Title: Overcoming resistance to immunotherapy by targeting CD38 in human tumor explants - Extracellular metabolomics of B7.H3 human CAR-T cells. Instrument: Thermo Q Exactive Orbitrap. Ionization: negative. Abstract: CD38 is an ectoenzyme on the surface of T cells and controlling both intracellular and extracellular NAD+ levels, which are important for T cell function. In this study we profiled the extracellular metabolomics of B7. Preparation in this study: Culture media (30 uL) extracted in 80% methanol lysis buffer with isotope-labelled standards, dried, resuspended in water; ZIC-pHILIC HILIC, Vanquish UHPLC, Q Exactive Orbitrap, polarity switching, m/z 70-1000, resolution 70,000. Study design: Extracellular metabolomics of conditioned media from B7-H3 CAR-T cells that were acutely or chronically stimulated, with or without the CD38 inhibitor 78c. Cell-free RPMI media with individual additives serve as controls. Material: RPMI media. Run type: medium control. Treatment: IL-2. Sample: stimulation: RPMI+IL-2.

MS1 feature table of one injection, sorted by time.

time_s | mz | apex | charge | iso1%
608 | 395.063 | 8.2e5 | 1 | 15
608 | 351.074 | 6.0e5 | - | -
608 | 102.019 | 3.7e5 | - | -
608 | 199.024 | 3.7e5 | - | -
608 | 341.058 | 2.7e5 | - | -
608 | 333.074 | 2.7e5 | - | -
608 | 307.047 | 2.6e5 | - | -
608 | 506.121 | 2.1e5 | - | -
610 | 285.095 | 3.1e5 | - | -
610 | 251.051 | 2.7e5 | - | -
610 | 248.038 | 2.3e5 | - | -
610 | 319.030 | 2.1e5 | - | -
610 | 450.105 | 2.0e5 | - | -
611 | 218.030 | 2.2e6 | 1 | 10
611 | 127.999 | 1.4e6 | - | -
611 | 154.947 | 6.6e5 | - | -
611 | 166.060 | 5.6e5 | - | -
611 | 329.120 | 4.4e5 | - | -
611 | 338.021 | 4.2e5 | - | -
611 | 345.011 | 3.2e5 | - | -
611 | 274.056 | 3.0e5 | - | -
611 | 320.061 | 1.9e5 | - | -
612 | 172.958 | 2.2e6 | - | -
612 | 268.030 | 2.1e6 | - | -
612 | 122.024 | 2.0e6 | 1 | 6
612 | 390.981 | 1.2e6 | - | -
612 | 256.046 | 8.9e5 | 1 | 11
612 | 308.098 | 8.6e5 | 1 | 12
612 | 243.014 | 2.9e5 | - | -
612 | 367.075 | 2.9e5 | - | -
612 | 165.053 | 2.4e5 | - | -
612 | 187.041 | 2.0e5 | - | -
612 | 381.069 | 1.9e5 | - | -
613 | 351.102 | 2.3e6 | 1 | 13
613 | 373.084 | 3.3e5 | - | -
613 | 442.962 | 2.9e5 | - | -
613 | 275.956 | 2.7e5 | - | -
613 | 226.030 | 2.6e5 | - | -
614 | 337.041 | 1.7e6 | - | -
614 | 538.147 | 3.1e5 | - | -
614 | 202.012 | 2.6e5 | - | -
614 | 263.040 | 2.4e5 | - | -
614 | 359.087 | 1.9e5 | - | -
615 | 186.038 | 2.1e6 | - | -
615 | 193.035 | 3.3e5 | - | -
615 | 506.172 | 2.3e5 | - | -
615 | 533.135 | 2.1e5 | - | -
615 | 227.019 | 2.0e5 | - | -
616 | 378.065 | 8.0e5 | - | -
616 | 208.028 | 7.4e5 | - | -
616 | 267.033 | 5.5e5 | - | -
616 | 164.047 | 2.0e5 | - | -
618 | 355.051 | 4.2e5 | - | -
618 | 190.052 | 4.0e5 | - | -
618 | 371.047 | 3.2e5 | - | -
618 | 262.056 | 2.5e5 | - | -
618 | 298.054 | 2.1e5 | - | -
619 | 76.970 | 1.5e6 | - | -
619 | 316.065 | 6.9e5 | - | -
619 | 396.076 | 4.1e5 | 1 | 27
619 | 466.131 | 2.1e5 | - | -
620 | 95.980 | 1.2e6 | - | -
620 | 219.050 | 8.0e5 | 1 | 11
620 | 381.083 | 7.8e5 | - | -
620 | 340.026 | 2.6e5 | - | -
620 | 279.035 | 2.3e5 | - | -
620 | 392.063 | 2.0e5 | - | -
620 | 174.954 | 1.9e5 | - | -
621 | 296.038 | 9.8e5 | - | -
621 | 232.924 | 3.6e5 | - | -
621 | 274.002 | 3.1e5 | - | -
621 | 301.017 | 2.7e5 | - | -
621 | 364.057 | 2.1e5 | - | -
622 | 339.056 | 3.3e5 | - | -
622 | 341.109 | 3.1e5 | - | -
622 | 351.037 | 2.9e5 | - | -
623 | 637.049 | 4.0e5 | - | -
623 | 340.125 | 3.5e5 | - | -
623 | 129.013 | 3.0e5 | - | -
625 | 83.014 | 1.7e6 | - | -
625 | 96.977 | 7.6e5 | - | -
625 | 436.053 | 4.1e5 | - | -
625 | 619.039 | 3.6e5 | - | -
625 | 258.038 | 2.9e5 | - | -
625 | 85.999 | 2.2e5 | - | -
626 | 381.048 | 8.7e5 | - | -
626 | 333.027 | 3.1e5 | - | -
626 | 138.987 | 2.2e5 | - | -
626 | 376.020 | 2.1e5 | - | -
626 | 391.981 | 2.1e5 | - | -
626 | 221.066 | 1.9e5 | - | -
627 | 294.993 | 2.3e6 | 1 | 6
627 | 152.980 | 2.2e6 | - | -
627 | 441.049 | 1.6e6 | - | -
627 | 363.037 | 1.3e6 | 1 | 15
627 | 347.042 | 1.0e6 | - | -
627 | 361.038 | 8.7e5 | - | -
627 | 281.027 | 8.4e5 | 1 | 15
627 | 365.053 | 8.1e5 | - | -
627 | 559.059 | 8.1e5 | - | -
